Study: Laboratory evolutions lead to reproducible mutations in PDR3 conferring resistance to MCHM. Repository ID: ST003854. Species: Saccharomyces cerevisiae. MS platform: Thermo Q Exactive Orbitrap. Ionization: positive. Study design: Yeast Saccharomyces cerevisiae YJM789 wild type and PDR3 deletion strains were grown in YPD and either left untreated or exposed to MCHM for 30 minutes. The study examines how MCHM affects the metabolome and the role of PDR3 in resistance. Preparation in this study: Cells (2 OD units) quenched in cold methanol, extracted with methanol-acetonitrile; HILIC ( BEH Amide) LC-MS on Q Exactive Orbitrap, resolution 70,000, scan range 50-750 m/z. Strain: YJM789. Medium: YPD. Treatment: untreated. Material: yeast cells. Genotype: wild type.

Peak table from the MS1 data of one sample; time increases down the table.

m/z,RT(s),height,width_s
289.238,289,6.0e4,46
434.239,290,7.2e4,42
256.264,290,6.6e4,14
224.186,291,6.0e4,51
291.253,291,5.8e4,5
195.138,292,6.0e4,7
144.988,292,5.7e4,7
439.382,292,5.2e4,6
506.296,293,6.1e4,10
390.285,293,5.8e4,6
538.323,293,5.9e4,4
480.281,293,5.8e4,25
358.259,293,5.8e4,5
338.317,293,5.1e4,6
130.123,295,5.5e4,10
